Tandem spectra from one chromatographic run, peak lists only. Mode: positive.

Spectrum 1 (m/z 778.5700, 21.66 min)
637.6489 = 100 / 392.3671 = 19 / 390.3445 = 12 / 418.3594 = 7 / 760.6947 = 6 / 393.3533 = 6 / 387.3592 = 5 / 389.3919 = 4.

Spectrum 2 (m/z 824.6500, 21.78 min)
184.0233 = 100 / 765.5618 = 52 / 185.0678 = 23 / 764.5712 = 20 / 681.8162 = 13 / 506.4227 = 8 / 781.6282 = 7 / 186.0542 = 7 / 682.5590 = 6 / 641.7059 = 5 / 640.6652 = 4.

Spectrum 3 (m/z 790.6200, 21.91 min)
184.0603 = 100 / 185.0047 = 17 / 747.5083 = 10 / 406.2958 = 6.

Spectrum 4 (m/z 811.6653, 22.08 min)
184.1136 = 100 / 752.5845 = 85 / 753.4647 = 23 / 793.7346 = 15 / 751.7021 = 13 / 628.6047 = 11 / 794.7015 = 9 / 185.0076 = 6 / 811.6592 = 3 / 629.6000 = 3.

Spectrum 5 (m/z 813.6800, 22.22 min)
184.0438 = 100 / 185.0543 = 20 / 795.7644 = 16 / 794.7430 = 14 / 186.0562 = 6.

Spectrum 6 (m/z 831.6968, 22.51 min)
184.0853 = 100 / 813.8159 = 9.

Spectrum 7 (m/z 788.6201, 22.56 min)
184.0589 = 100 / 745.5598 = 17 / 664.6354 = 14 / 185.0291 = 6 / 663.6155 = 6 / 769.7767 = 3.

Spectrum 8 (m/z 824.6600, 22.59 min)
184.0740 = 100 / 765.6889 = 63 / 764.7725 = 56 / 763.7923 = 9 / 641.6873 = 6.

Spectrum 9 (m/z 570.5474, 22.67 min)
570.5457 = 100 / 272.2753 = 14 / 299.2445 = 7 / 225.2098 = 7 / 254.2818 = 3 / 328.3072 = 2 / 135.0894 = 1 / 496.5025 = 1 / 553.4219 = 1 / 137.1202 = 1 / 149.1509 = 1 / 272.9359 = 1 / 121.1073 = 1 / 207.1783 = 1 / 151.1567 = 1 / 123.0894 = 1.

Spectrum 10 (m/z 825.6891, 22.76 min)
184.0478 = 100 / 766.6636 = 27 / 807.7404 = 22 / 825.7012 = 21 / 765.6924 = 16.

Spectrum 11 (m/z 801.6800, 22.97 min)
184.0650 = 100 / 782.7372 = 11 / 185.0482 = 11 / 801.6865 = 8 / 783.7339 = 6.

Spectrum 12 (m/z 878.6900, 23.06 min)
184.0479 = 100 / 185.0491 = 20 / 186.0762 = 6 / 819.6976 = 5.

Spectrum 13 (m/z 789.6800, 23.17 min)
184.1084 = 100 / 185.0180 = 17 / 770.7490 = 17 / 771.7634 = 7.

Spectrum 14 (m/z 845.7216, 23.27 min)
836.4548 = 100 / 816.3463 = 62 / 837.2668 = 44 / 530.5373 = 29 / 630.7903 = 26 / 827.7117 = 25 / 184.0678 = 16 / 631.7924 = 13 / 807.4669 = 12 / 656.6996 = 8 / 754.0244 = 7 / 809.8602 = 6 / 521.0494 = 5 / 607.4561 = 5 / 612.6556 = 5 / 810.8682 = 5 / 786.7475 = 4 / 754.7692 = 4 / 531.5712 = 4 / 662.6284 = 4 / 461.4116 = 4 / 522.1729 = 4 / 543.6071 = 4 / 828.6392 = 4 / 806.5177 = 4 / 683.7775 = 4 / 460.4300 = 3 / 606.0771 = 3 / 613.8159 = 3 / 657.7989 = 3.

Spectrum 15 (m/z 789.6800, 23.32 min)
184.0956 = 100 / 185.0717 = 17 / 770.7931 = 12 / 771.8842 = 9 / 186.0948 = 4.

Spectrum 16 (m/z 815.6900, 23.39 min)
184.0611 = 100 / 797.7360 = 25 / 185.0505 = 24 / 186.0510 = 10.

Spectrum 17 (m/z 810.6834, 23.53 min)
184.0737 = 100 / 627.5902 = 82 / 626.5854 = 69 / 751.5834 = 35 / 750.5784 = 28 / 146.9821 = 22 / 283.2640 = 5 / 185.0768 = 3.

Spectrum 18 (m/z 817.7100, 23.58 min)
184.0677 = 100 / 761.7188 = 45 / 185.0558 = 27 / 799.8203 = 20 / 186.0340 = 11 / 760.7657 = 6 / 774.7249 = 6 / 757.7111 = 4 / 788.7094 = 3.

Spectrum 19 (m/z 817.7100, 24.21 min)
184.1205 = 100 / 185.0886 = 25 / 799.8345 = 25 / 186.1256 = 8.

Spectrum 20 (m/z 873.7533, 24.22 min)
855.8204 = 100 / 837.8274 = 56 / 854.9671 = 42 / 856.6401 = 35 / 690.7059 = 34 / 838.7398 = 30 / 689.9760 = 27 / 635.4627 = 25 / 815.6834 = 22 / 844.7961 = 22 / 814.5782 = 20 / 599.5766 = 18 / 590.4836 = 12 / 749.8021 = 12 / 843.8427 = 12 / 600.4538 = 10 / 617.5526 = 10 / 692.0073 = 9 / 811.0974 = 8 / 800.2314 = 8 / 864.2899 = 8 / 711.6104 = 8 / 813.4149 = 8 / 852.1307 = 7 / 780.4822 = 7 / 489.5651 = 7 / 667.5558 = 7 / 825.9382 = 6 / 745.7112 = 6 / 184.0956 = 6 / 614.9700 = 6 / 688.5391 = 6 / 828.6544 = 6 / 710.6046 = 6 / 632.5262 = 6 / 839.7734 = 5.

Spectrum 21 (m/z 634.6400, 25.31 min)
265.2726 = 100 / 264.2694 = 74 / 266.2765 = 26 / 283.2834 = 23 / 282.2800 = 19 / 616.6396 = 16 / 253.2729 = 11 / 252.2695 = 10 / 368.3900 = 8 / 284.2857 = 6 / 634.6451 = 5 / 369.3929 = 4 / 254.2760 = 3.

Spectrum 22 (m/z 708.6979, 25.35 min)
690.6978 = 100 / 650.7029 = 99 / 663.5191 = 65 / 632.7032 = 46 / 691.5638 = 33 / 672.5303 = 20 / 648.4587 = 13 / 673.6223 = 11 / 523.6566 = 11 / 662.6606 = 8 / 649.4822 = 8 / 411.3878 = 7 / 651.4641 = 7 / 647.5712 = 7 / 624.1716 = 6 / 519.9428 = 6 / 664.4525 = 6 / 652.5770 = 5 / 577.3743 = 4 / 340.7612 = 4 / 451.7634 = 4 / 666.6835 = 4 / 623.2758 = 4 / 665.2798 = 4 / 567.2789 = 4 / 578.4904 = 4 / 575.5760 = 4 / 435.3762 = 4 / 311.3320 = 4 / 560.4435 = 4 / 681.7787 = 4 / 535.1618 = 3 / 508.5538 = 3 / 621.5853 = 3 / 629.4755 = 3 / 365.2323 = 3.

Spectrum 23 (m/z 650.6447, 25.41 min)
632.7180 = 100 / 650.6398 = 51 / 614.7360 = 4 / 282.3452 = 3.

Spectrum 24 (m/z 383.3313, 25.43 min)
365.3053 = 100 / 327.1784 = 30 / 323.2782 = 22 / 253.1634 = 20 / 295.1758 = 13 / 239.2000 = 11 / 247.2567 = 11 / 163.1584 = 11 / 157.0604 = 11 / 347.3761 = 9 / 337.2408 = 9 / 325.2469 = 8 / 366.2443 = 8 / 309.2585 = 7 / 137.1149 = 7 / 225.1786 = 7 / 109.0931 = 6 / 285.2518 = 6 / 267.2966 = 6 / 211.2466 = 6 / 183.1542 = 6 / 271.2425 = 6 / 265.1306 = 5 / 281.3028 = 5 / 341.1379 = 5 / 123.0167 = 5.

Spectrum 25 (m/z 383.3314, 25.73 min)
365.2771 = 100 / 327.0566 = 34 / 323.1850 = 19 / 247.2954 = 16 / 295.1255 = 12 / 253.1284 = 11 / 157.0761 = 9 / 337.2011 = 8 / 239.2297 = 7 / 137.0092 = 7 / 123.0966 = 7 / 347.2680 = 7 / 309.0959 = 6 / 325.1891 = 6 / 271.2073 = 6 / 213.2215 = 5 / 257.2932 = 5 / 267.1824 = 5 / 366.3257 = 5 / 237.1384 = 5 / 183.0389 = 5 / 301.2422 = 4 / 281.2685 = 4 / 251.1211 = 4 / 341.2907 = 4.

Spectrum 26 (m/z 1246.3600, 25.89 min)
1228.3441 = 100 / 1210.2982 = 70 / 1229.2135 = 48 / 1040.8123 = 36 / 691.4365 = 33 / 1227.5374 = 32 / 1218.6439 = 32 / 896.8417 = 31 / 1213.1248 = 28 / 1088.6384 = 27 / 1161.7338 = 26 / 1112.8640 = 26 / 869.9035 = 24 / 816.8593 = 24 / 1186.2948 = 24 / 1214.4229 = 23 / 1182.7202 = 22 / 1193.1897 = 22 / 1216.9033 = 20 / 944.7231 = 20 / 964.1967 = 19 / 1144.1320 = 18 / 1192.4865 = 18 / 961.8502 = 18 / 962.7917 = 18 / 737.8171 = 17 / 1145.9034 = 16 / 1055.9907 = 15 / 1139.1354 = 15 / 530.3740 = 15 / 807.5563 = 14 / 1187.7324 = 14 / 1000.7192 = 14 / 1152.2216 = 14 / 878.7363 = 14 / 894.1190 = 14.

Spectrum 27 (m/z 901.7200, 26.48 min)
620.6811 = 100 / 622.5355 = 86 / 619.8862 = 58 / 621.5750 = 43 / 619.0961 = 16 / 598.6245 = 6 / 600.6295 = 5 / 617.9528 = 4 / 623.5934 = 3 / 597.6602 = 3.

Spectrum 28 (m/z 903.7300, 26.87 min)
622.6453 = 100 / 621.8891 = 75 / 620.8954 = 21 / 624.5513 = 17 / 623.5585 = 10 / 600.7443 = 9 / 619.7361 = 7 / 599.6348 = 4.

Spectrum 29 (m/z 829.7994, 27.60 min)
570.5487 = 100 / 523.4739 = 44 / 225.2216 = 10 / 272.2979 = 8 / 95.0855 = 6 / 109.1011 = 4 / 123.1175 = 3.

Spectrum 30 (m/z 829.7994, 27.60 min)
570.7480 = 100 / 523.6819 = 47 / 571.4849 = 44 / 524.5604 = 18 / 812.8842 = 6 / 813.8964 = 4.

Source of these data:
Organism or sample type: Homo sapiens
Mass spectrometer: LTQ Velos ETD
Method: LC-MS/MS lipidomics, positive mode
Material: blood plasma
Data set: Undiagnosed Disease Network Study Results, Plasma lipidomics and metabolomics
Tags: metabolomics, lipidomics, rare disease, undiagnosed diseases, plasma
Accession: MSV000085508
